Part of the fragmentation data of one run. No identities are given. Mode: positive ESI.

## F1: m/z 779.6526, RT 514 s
779.6410 (100),
744.6223 (52),
762.6186 (13),
744.6589 (12),
743.4760 (12),
221.0465 (10),
474.3265 (8),
473.3290 (6),
59.0638 (6),
222.0466 (4),
193.0160 (3),
719.4553 (3),
462.2902 (3),
238.0346 (3)

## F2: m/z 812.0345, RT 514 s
618.0026 (100),
812.0303 (22),
441.9889 (9),
575.9529 (5),
515.9070 (4),
531.8997 (4),
184.0727 (3)

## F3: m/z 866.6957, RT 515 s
866.6978 (100),
672.6191 (48),
671.6121 (10),
184.0716 (6),
670.6077 (4),
217.0177 (4),
686.6980 (2),
808.5707 (2),
807.6356 (1),
218.0210 (1),
806.4980 (1),
704.6812 (1),
589.4794 (1)

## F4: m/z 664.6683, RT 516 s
664.6674 (100),
646.6415 (84),
608.3947 (36),
552.3348 (31),
629.5350 (30),
279.2881 (26),
59.0627 (24),
647.5473 (17),
278.2868 (13),
496.2712 (12),
264.2650 (10),
646.5282 (9),
280.2928 (8),
298.3052 (6)

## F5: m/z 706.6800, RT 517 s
706.6801 (100),
59.0639 (15),
630.6214 (6),
339.2863 (2),
670.6002 (2),
385.3468 (2),
648.6299 (2),
689.5688 (2),
704.3489 (1),
670.6263 (1),
629.5394 (1),
704.4642 (1),
668.4958 (1),
333.2750 (1)

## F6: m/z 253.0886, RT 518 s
195.0366 (100),
116.9686 (82),
59.0642 (44),
253.0907 (11),
134.9791 (9),
88.9376 (4),
152.9898 (4),
114.9537 (3)

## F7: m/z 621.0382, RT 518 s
621.0446 (100),
427.0116 (88),
603.0258 (52),
324.9069 (21),
264.2721 (11),
603.0557 (9),
427.0469 (8),
278.2804 (7),
232.9834 (7),
265.2808 (6),
445.0171 (4),
146.8706 (4),
252.2702 (3)

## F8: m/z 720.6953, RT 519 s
720.7000 (100),
579.5327 (59),
690.6354 (26),
579.5541 (19),
184.0748 (6),
59.0610 (6),
59.0674 (3),
59.0915 (2)

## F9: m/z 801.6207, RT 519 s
801.6169 (100),
184.0728 (87),
741.6130 (24),
577.5223 (22),
658.6302 (8),
219.1732 (6),
783.6746 (5),
642.6566 (5),
783.6469 (4),
519.4047 (3),
195.0521 (2)

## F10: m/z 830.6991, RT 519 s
830.6993 (100),
195.0362 (34),
184.0739 (13),
116.9692 (2),
618.6143 (2),
828.0571 (1)

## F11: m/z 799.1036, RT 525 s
411.0449 (100),
217.0177 (52),
605.0735 (27),
587.0535 (16),
799.1041 (14),
781.0781 (8),
393.0353 (2)

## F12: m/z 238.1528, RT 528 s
116.9687 (100),
196.0392 (95),
117.9721 (59),
195.0354 (33),
196.1464 (12),
114.9528 (11),
238.1526 (9),
134.9798 (9),
88.9386 (8),
196.1113 (5),
135.9796 (5),
152.9896 (5),
153.9885 (4),
92.9293 (4)

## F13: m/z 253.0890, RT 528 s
195.0361 (100),
116.9684 (78),
59.0640 (44),
253.0893 (11),
134.9787 (6),
88.9384 (3),
114.9526 (3),
152.9903 (3)

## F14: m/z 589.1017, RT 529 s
395.0720 (100),
201.0433 (40),
219.0555 (3)

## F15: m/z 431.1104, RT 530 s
237.0826 (100),
195.0361 (65),
116.9684 (20),
431.1115 (6),
134.9798 (4)

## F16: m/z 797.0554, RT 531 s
603.0305 (100),
797.0597 (55),
427.0112 (9),
621.0441 (4),
500.9225 (3),
217.0219 (3),
560.9822 (3),
340.9019 (3),
411.0401 (2)

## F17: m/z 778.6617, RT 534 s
778.6591 (100),
743.6245 (88),
575.5000 (33),
473.3271 (25),
221.0465 (18),
761.6403 (12),
432.3661 (12),
725.6227 (11),
713.5878 (8),
461.3003 (8),
433.3495 (5),
209.0131 (4),
547.4860 (4),
164.9894 (4)

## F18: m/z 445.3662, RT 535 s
445.3651 (100),
429.0833 (19),
307.2984 (18),
341.0189 (17),
139.0741 (12),
417.3647 (11),
427.3516 (10),
289.2898 (9),
149.1303 (7),
207.0316 (6),
165.0945 (6),
385.3501 (6),
193.0850 (6),
428.3766 (6)

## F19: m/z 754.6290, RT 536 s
672.6234 (100),
754.6290 (41),
713.3852 (28),
664.3962 (3),
664.4125 (2)

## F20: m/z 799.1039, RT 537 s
411.0453 (100),
217.0179 (56),
605.0751 (29),
799.1006 (15),
587.0557 (12),
781.0765 (4),
393.0396 (2)

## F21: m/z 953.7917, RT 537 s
759.5741 (100),
953.7822 (89),
672.6277 (35),
846.5406 (20),
184.0753 (16),
758.5733 (9),
622.2865 (6),
578.5249 (6),
918.7151 (5)

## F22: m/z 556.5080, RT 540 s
165.0915 (100),
128.1436 (27),
429.3870 (27),
205.1324 (6)

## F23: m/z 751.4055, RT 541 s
710.3826 (100),
709.3546 (14),
709.4110 (13),
694.3461 (7)

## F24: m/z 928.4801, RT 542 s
928.4830 (100),
901.4700 (15),
843.4185 (9),
870.4216 (3),
870.4664 (3),
59.0626 (2),
871.4093 (2),
577.4990 (1),
317.2212 (1)

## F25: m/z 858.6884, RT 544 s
195.0361 (100),
184.0734 (98),
116.9681 (7),
646.6481 (6),
763.5005 (5),
799.5322 (3),
823.6071 (3)

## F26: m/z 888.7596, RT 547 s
888.7597 (100),
853.7263 (84),
597.4855 (12),
590.4847 (11),
591.4946 (11),
577.5135 (10),
601.5109 (8),
871.7319 (8),
600.5057 (7),
589.4818 (7),
573.4867 (5),
588.4688 (5),
571.4744 (4),
575.4971 (4)

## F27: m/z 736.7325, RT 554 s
439.3774 (100),
491.4078 (56),
463.3760 (53),
575.5026 (52),
547.4708 (39),
437.3623 (28),
519.4384 (20),
736.7252 (17),
701.5732 (13),
465.3934 (12),
549.4863 (8),
603.5340 (7),
521.4572 (6),
719.6113 (6)

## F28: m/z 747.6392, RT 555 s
747.6340 (100),
687.5668 (17),
689.5778 (8),
59.0637 (7),
369.3480 (4),
184.0702 (4),
606.5574 (2),
319.2210 (1),
474.3675 (1),
439.3864 (1),
688.5823 (1),
687.5425 (1),
687.6165 (1),
59.0741 (1)

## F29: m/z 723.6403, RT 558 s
723.6392 (100),
663.4621 (11),
59.0632 (6),
495.2627 (5),
663.4352 (4),
451.2120 (3),
700.6516 (2),
608.5475 (1),
58.8915 (1)

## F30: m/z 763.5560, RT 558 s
466.4013 (100),
465.3910 (52),
602.5207 (37),
489.3972 (35),
518.4274 (32),
464.3816 (32),
746.6339 (30),
463.3743 (29),
574.4958 (29),
491.4109 (27),
492.4088 (27),
517.4243 (25),
601.5121 (25),
576.5050 (21)

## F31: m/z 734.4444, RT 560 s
734.4477 (100),
306.0874 (29),
275.0385 (22),
165.0908 (14),
184.0763 (7)

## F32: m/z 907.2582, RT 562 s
907.2531 (100),
429.0883 (17),
589.4801 (13),
355.0697 (10),
601.5230 (10),
356.0653 (9),
430.0908 (8),
591.4930 (7),
415.0316 (5),
282.0535 (4),
281.0450 (4),
577.5137 (3),
341.0224 (3),
221.0855 (2)

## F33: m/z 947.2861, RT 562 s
947.2855 (100),
843.0609 (11),
59.0655 (4)

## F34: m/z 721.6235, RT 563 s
721.6232 (100),
59.0642 (10),
451.2161 (1),
719.3206 (1),
719.3694 (1)

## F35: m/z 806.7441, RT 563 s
806.7381 (100),
184.0739 (37),
502.4932 (17),
264.2679 (16),
743.4684 (15),
747.4919 (15),
575.5070 (11),
623.5005 (10),
236.2400 (6),
746.6177 (5),
771.6564 (3),
221.0475 (3),
788.6651 (3),
788.7220 (3)

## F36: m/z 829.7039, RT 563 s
829.6958 (100),
59.0644 (7),
770.4797 (5),
184.0728 (5),
827.0656 (3),
812.6183 (3),
811.6013 (3),
747.5349 (3),
576.5048 (2),
547.3711 (2),
367.2803 (2),
646.4890 (2),
812.6625 (1),
538.4868 (1)

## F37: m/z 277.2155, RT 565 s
277.2155 (100),
217.0164 (66),
135.1178 (23),
107.0891 (18),
151.1142 (17),
93.0722 (11),
133.1156 (11),
98.9766 (8),
69.0712 (6),
79.0568 (6),
143.0885 (6),
71.0905 (5),
119.0826 (3),
105.0785 (3)

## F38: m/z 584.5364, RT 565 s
165.0917 (100),
584.5389 (94),
156.1773 (26),
429.3768 (16),
137.0957 (4),
225.0103 (3)

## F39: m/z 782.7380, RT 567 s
782.7412 (100),
184.0730 (71),
264.2693 (18),
502.5019 (17),
723.4965 (13),
551.5029 (11),
523.4749 (10),
599.4984 (9),
577.5181 (6),
747.6328 (4),
495.4503 (3),
765.6769 (3),
780.1184 (2),
509.4239 (2)

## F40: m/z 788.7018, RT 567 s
491.4097 (100),
601.5182 (97),
184.0731 (90),
573.4891 (75),
489.3947 (67),
771.6531 (52),
517.4263 (52),
575.5045 (51),
493.4273 (43),
515.4113 (35),
547.4714 (32),
543.4387 (29),
495.4382 (28),
577.5187 (22)

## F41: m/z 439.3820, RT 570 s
439.3770 (100),
245.1318 (8)

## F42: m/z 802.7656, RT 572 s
802.7651 (100),
522.5226 (19),
520.5071 (19),
784.7502 (16),
784.5834 (14),
505.4235 (12),
507.4411 (8),
184.0721 (8),
538.5182 (8),
540.5357 (6),
785.6624 (6),
599.5051 (6),
503.4085 (3),
601.5191 (3)

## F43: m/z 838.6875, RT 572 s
838.6850 (100),
761.5061 (25),
773.5445 (22),
565.4844 (11),
791.5444 (8),
551.5098 (7),
493.4229 (6),
791.5676 (5),
599.5041 (5),
184.0729 (5),
601.5219 (5),
623.4982 (4),
821.6624 (4),
521.2566 (3)

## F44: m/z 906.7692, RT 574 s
895.7312 (100),
577.5258 (62),
633.4998 (54),
607.4898 (32),
712.5715 (29),
607.5222 (27),
889.7528 (16),
871.7831 (16),
846.5537 (16),
895.6836 (15),
871.7634 (13),
821.6827 (12),
770.6272 (12),
59.0642 (11)

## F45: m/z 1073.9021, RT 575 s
1073.8945 (100),
184.0739 (12),
879.9911 (5),
879.6906 (5),
793.6597 (3),
879.7898 (3),
879.7145 (2),
1013.7051 (2),
996.6503 (1),
369.3580 (1),
878.7023 (1)

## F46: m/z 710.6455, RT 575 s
710.6501 (100),
413.3763 (54),
369.3481 (28),
693.6101 (19),
395.3617 (14),
313.2511 (13),
395.3711 (10),
264.2709 (4)

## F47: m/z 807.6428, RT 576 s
807.6437 (100),
184.0738 (18),
744.4582 (3),
805.0876 (3),
602.5352 (2),
525.3887 (2),
726.3683 (2),
185.0784 (2),
804.9767 (1),
748.4797 (1),
748.5453 (1),
747.5731 (1),
722.4684 (1),
789.5953 (1)

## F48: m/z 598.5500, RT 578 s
598.5524 (100),
165.0899 (37),
538.2706 (25),
170.1927 (16),
404.2163 (12),
165.1072 (10),
429.3650 (9),
281.0418 (8)

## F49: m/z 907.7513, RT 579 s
907.7589 (100),
822.6624 (16),
59.0638 (3),
871.6811 (3),
285.2209 (2),
605.5472 (2),
463.3832 (1),
623.5110 (1),
625.5211 (1),
889.7333 (1),
871.7262 (1),
904.9349 (1),
445.3725 (1),
600.5131 (1)

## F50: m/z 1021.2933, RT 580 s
1021.2820 (100),
1003.1110 (27),
827.2030 (19),
827.0995 (14),
633.1513 (4),
633.1762 (4)

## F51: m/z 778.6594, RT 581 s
481.4227 (100),
743.6210 (94),
561.4882 (68),
519.4404 (66),
479.4068 (51),
507.4403 (50),
575.5057 (34),
533.4566 (30),
473.3281 (30),
505.4253 (30),
547.4725 (29),
589.5221 (23),
221.0476 (21),
535.4759 (20)

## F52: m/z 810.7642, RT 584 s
810.7676 (100),
551.5038 (83),
184.0729 (53),
523.4686 (24),
549.4840 (20),
530.5306 (14),
627.5284 (13),
264.2678 (9),
808.1472 (6),
751.5238 (6),
549.5193 (5),
579.5340 (4),
236.2376 (4),
751.4979 (4)

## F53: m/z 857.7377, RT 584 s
857.7278 (100),
847.6779 (66),
195.0360 (8),
792.5488 (7),
774.5429 (7),
567.4323 (6),
602.5153 (5),
762.5095 (4),
822.6063 (4),
59.0641 (4),
619.4760 (4),
569.4484 (3),
797.4773 (3),
560.4688 (2)

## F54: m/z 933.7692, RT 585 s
848.6818 (100),
873.6910 (20),
930.7114 (11),
59.0634 (8),
875.7061 (8),
848.5695 (4),
875.6706 (3),
772.6348 (3)

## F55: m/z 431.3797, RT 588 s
237.0834 (100),
195.0361 (75),
116.9687 (25),
431.3791 (16),
134.9790 (5),
165.0924 (2),
166.0937 (2)

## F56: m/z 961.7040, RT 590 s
961.7087 (100),
857.6984 (9),
901.7036 (8),
431.3114 (7),
797.6625 (5),
917.7119 (5),
467.3543 (4),
695.4069 (4),
875.6745 (4),
859.6768 (3),
876.6976 (3),
517.3589 (2),
926.8047 (2),
457.3243 (2)

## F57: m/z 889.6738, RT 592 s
889.6700 (100),
602.5250 (16),
601.5187 (9),
576.5070 (8),
604.5393 (5),
575.4978 (4),
872.7479 (2),
603.5305 (2),
872.7861 (1),
574.4835 (1),
851.6946 (1),
886.9033 (1),
521.4625 (1),
578.5260 (1)

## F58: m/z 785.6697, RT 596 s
785.6601 (100),
184.0728 (17),
185.0767 (3),
495.4266 (2),
124.9987 (1),
507.4406 (1),
535.4492 (1),
503.3972 (1),
783.1218 (1)

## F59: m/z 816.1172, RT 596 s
622.0413 (100),
798.0594 (100),
604.0287 (48),
603.0369 (47),
621.0416 (36),
428.0114 (33),
604.0469 (31),
427.0131 (28),
797.7585 (13),
427.0346 (10),
184.0731 (9),
324.9077 (4)

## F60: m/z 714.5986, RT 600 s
369.3511 (100),
714.6039 (35),
385.3463 (11),
175.1485 (6),
367.3311 (6),
135.1162 (4),
219.2129 (4),
215.1792 (4),
161.1345 (3),
368.1822 (3),
259.2408 (3),
189.1643 (2),
95.1039 (2),
367.3224 (2)

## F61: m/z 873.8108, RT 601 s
576.5020 (100),
856.7386 (96),
575.4955 (83),
577.5112 (77),
600.5003 (64),
578.5126 (60),
599.4952 (58),
574.4887 (54),
598.4905 (31),
601.5117 (30),
602.5137 (28),
573.4843 (23),
838.7307 (11),
572.4772 (7)

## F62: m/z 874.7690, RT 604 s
874.7703 (100),
577.5064 (12),
857.7396 (10),
576.5048 (9),
601.5030 (7),
575.4990 (7),
600.4961 (7),
578.5096 (5),
599.4955 (4),
604.5331 (3),
574.4861 (3),
602.5078 (3),
573.4826 (3),
603.5321 (2)

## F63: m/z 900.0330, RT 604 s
882.7561 (100),
602.5175 (86),
601.5125 (79),
600.5027 (73),
603.5247 (53),
599.4958 (50),
604.5291 (42),
598.4916 (23),
864.7422 (11),
896.9210 (7),
597.4870 (5),
626.5210 (4),
577.5080 (4),
263.2355 (3)

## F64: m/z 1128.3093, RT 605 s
1128.3173 (100),
355.0701 (12),
429.0853 (11),
503.1040 (5),
281.0519 (4),
1111.2880 (3),
341.0132 (2),
221.0827 (2),
577.1329 (1),
369.1217 (1),
1111.3191 (1),
267.0028 (1),
295.0975 (1),
147.0649 (1)

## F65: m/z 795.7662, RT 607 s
522.4594 (100),
496.4427 (76),
550.4911 (60),
495.4417 (52),
521.4569 (50),
578.5242 (45),
524.4756 (43),
549.4879 (27),
523.4740 (26),
552.5075 (23),
577.5195 (20),
494.4273 (17),
493.4261 (13),
551.4991 (12)

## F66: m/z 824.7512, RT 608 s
824.7506 (100),
578.5166 (23),
550.4871 (20),
551.4949 (18),
526.4917 (18),
579.5244 (18),
525.4738 (13),
527.4910 (11),
549.4836 (9),
576.5030 (9),
552.4928 (8),
524.4644 (8),
580.5237 (7),
184.0741 (5)

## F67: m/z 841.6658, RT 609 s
825.6829 (100),
264.2704 (79),
599.5054 (68),
825.7305 (60),
823.0594 (60),
262.2488 (51),
825.7021 (50),
545.5057 (49),
559.5660 (33),
236.2378 (27),
263.2545 (23),
794.5533 (20)

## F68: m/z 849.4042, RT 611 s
575.4976 (100),
551.4899 (61),
550.4889 (61),
574.4948 (59),
576.5073 (55),
549.4810 (55),
552.5027 (47),
603.5244 (43),
577.5037 (37),
578.5178 (21),
548.4644 (18),
551.5211 (16),
573.4902 (16),
831.7594 (15)

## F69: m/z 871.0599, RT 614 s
575.5016 (100),
573.4838 (95),
599.5078 (93),
603.5366 (71),
853.7371 (57),
571.4677 (46),
573.5045 (44),
233.1897 (42),
577.5074 (34),
549.4901 (32),
588.5775 (28),
853.7099 (27),
597.4828 (24),
601.5177 (23)

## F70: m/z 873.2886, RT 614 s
575.5031 (100),
599.5035 (80),
573.4875 (36),
577.5182 (31),
855.7440 (29),
601.5179 (16),
837.7295 (4),
261.2212 (3),
263.2367 (3),
313.2740 (3),
869.9955 (2),
603.5334 (2),
339.2893 (2)

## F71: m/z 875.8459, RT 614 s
577.5101 (100),
578.5145 (97),
576.5046 (84),
601.5095 (84),
602.5138 (77),
858.7545 (73),
575.4976 (56),
600.5056 (39),
579.5254 (34),
580.5271 (22),
574.4920 (19),
603.5232 (18),
604.5287 (14),
599.5009 (12)

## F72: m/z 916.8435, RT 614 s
605.5494 (100),
898.8549 (18),
899.7655 (15),
262.2554 (11),
612.6106 (10),
603.5312 (6),
607.5609 (5),
617.5035 (4),
601.5111 (3),
615.4908 (3),
599.5058 (2),
636.6198 (2),
575.5035 (2),
616.6165 (2)

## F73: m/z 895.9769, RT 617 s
892.7479 (100),
579.5220 (23),
578.5250 (21),
577.5240 (20),
614.6335 (15),
892.6904 (15),
263.2532 (13),
615.6132 (13),
860.7141 (12),
262.2527 (12),
264.2638 (11),
878.7466 (11),
580.5361 (10),
625.5265 (8)

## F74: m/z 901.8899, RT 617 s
602.5176 (100),
884.7694 (94),
601.5129 (82),
604.5313 (82),
603.5287 (67),
600.5043 (43),
605.5400 (42),
606.5433 (34),
627.5242 (21),
628.5295 (19),
577.5105 (19),
578.5186 (17),
599.5006 (16),
866.7593 (14)

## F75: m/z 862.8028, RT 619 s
603.5301 (100),
577.5142 (92),
575.5001 (88),
549.4857 (87),
563.4952 (47),
565.5088 (44),
562.4909 (37),
564.5077 (35),
551.5005 (30),
589.5099 (28),
605.5432 (23),
602.5230 (19),
604.5370 (17),
845.7592 (15)

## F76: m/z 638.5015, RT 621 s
638.5004 (100),
579.4470 (16),
564.4356 (11),
563.4177 (8),
563.4798 (5),
312.1415 (4),
428.3929 (4),
174.0972 (4),
579.4174 (3),
163.1080 (3),
439.3745 (3),
623.4816 (2),
603.5526 (2),
579.4904 (2)

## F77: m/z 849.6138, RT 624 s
576.5071 (100),
575.5021 (59),
552.5072 (47),
551.5029 (33),
550.4919 (27),
578.5236 (21),
549.4874 (17),
577.5193 (14),
604.5333 (5),
603.5322 (4),
313.2719 (2),
548.4735 (2)

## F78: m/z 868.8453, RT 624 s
868.8463 (100),
264.2695 (11),
586.5921 (10),
612.6082 (7),
262.2540 (7),
575.4938 (2),
236.2377 (2),
614.6216 (2),
584.5696 (2),
576.5121 (1),
866.0887 (1),
578.5302 (1),
552.5015 (1),
550.4840 (1)

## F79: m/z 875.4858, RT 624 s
601.5198 (100),
575.5040 (96),
577.5192 (87),
857.7602 (11),
602.5231 (11),
576.5083 (10),
578.5225 (9),
603.5346 (9),
263.2372 (3),
858.7614 (3),
265.2526 (3),
313.2742 (2),
839.7498 (2)

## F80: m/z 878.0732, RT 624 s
578.5176 (100),
577.5117 (92),
603.5270 (88),
604.5302 (77),
579.5262 (74),
580.5288 (56),
576.5071 (46),
602.5233 (43),
860.7704 (23),
575.5026 (12),
601.5199 (9),
605.5426 (7),
606.5456 (6),
875.0137 (4)

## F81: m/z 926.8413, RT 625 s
627.5322 (100),
909.7847 (93),
629.5486 (89),
605.5403 (85),
604.5374 (78),
601.5184 (55),
578.5211 (47),
579.5270 (40),
603.5338 (38),
625.5131 (32),
624.5081 (22),
626.5213 (18),
628.5362 (14),
577.5177 (13)

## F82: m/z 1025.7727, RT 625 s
955.7750 (100),
1025.7704 (34),
195.0362 (30),
601.5084 (18),
603.5830 (12),
168.9881 (4)

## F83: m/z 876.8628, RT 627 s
577.5125 (100),
603.5267 (90),
576.5072 (74),
602.5224 (72),
579.5260 (72),
578.5220 (70),
575.5019 (28),
601.5187 (23),
859.7653 (22),
605.5412 (12),
604.5385 (10),
874.0071 (4),
841.7553 (4),
574.4899 (4)

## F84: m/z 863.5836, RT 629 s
563.5031 (100),
564.5067 (82),
589.5177 (69),
603.5360 (50),
590.5216 (49),
577.5190 (44),
604.5369 (39),
575.5027 (38),
565.5197 (35),
566.5225 (29),
576.5067 (27),
578.5233 (27),
591.5368 (12),
561.4925 (8)

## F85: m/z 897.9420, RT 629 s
894.7587 (100),
612.4915 (5),
624.5119 (4),
615.5402 (4),
880.7527 (4),
598.4795 (3),
894.9530 (3),
590.5298 (3),
577.5106 (3),
611.5095 (3),
614.5287 (3),
264.2711 (2),
602.5377 (2),
626.5130 (2)

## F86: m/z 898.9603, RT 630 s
601.5152 (100),
599.5024 (77),
881.7584 (41),
577.5184 (41),
616.6007 (37),
603.5342 (24),
634.6132 (24),
625.5143 (16),
575.4972 (15),
618.6198 (14),
616.5396 (11),
627.5350 (8),
880.7626 (7),
896.0047 (6)

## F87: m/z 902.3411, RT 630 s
602.5208 (100),
604.5363 (77),
884.7803 (52),
601.5204 (50),
603.5332 (42),
578.5213 (41),
628.5379 (37),
600.5022 (24),
577.5181 (24),
606.5476 (18),
605.5460 (14),
627.5393 (13),
599.4985 (13),
883.8697 (10)

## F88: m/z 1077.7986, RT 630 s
905.7548 (100),
195.0352 (16),
623.4832 (4),
625.5456 (4),
621.4891 (4),
649.5039 (3),
601.5219 (3),
649.5668 (3),
599.4851 (2),
577.5023 (2),
623.5162 (2)

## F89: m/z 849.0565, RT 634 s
575.5037 (100),
551.5121 (58),
549.4887 (57),
577.5239 (38),
563.5103 (10),
603.5374 (6),
577.4969 (3)

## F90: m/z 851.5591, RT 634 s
578.5230 (100),
577.5190 (67),
552.5067 (58),
551.5034 (45),
550.4934 (4),
549.4858 (3),
606.5554 (3),
834.7632 (2)

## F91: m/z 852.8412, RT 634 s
579.5265 (100),
578.5228 (86),
552.5071 (55),
553.5101 (53),
577.5190 (25),
551.5019 (21),
550.4901 (3),
607.5587 (3),
835.7639 (2),
581.5436 (2)

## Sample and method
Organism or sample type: Homo sapiens
Study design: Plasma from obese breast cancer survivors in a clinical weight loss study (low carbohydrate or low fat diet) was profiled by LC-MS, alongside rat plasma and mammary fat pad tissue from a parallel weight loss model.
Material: plasma
Method: QTOF positive mode
Title: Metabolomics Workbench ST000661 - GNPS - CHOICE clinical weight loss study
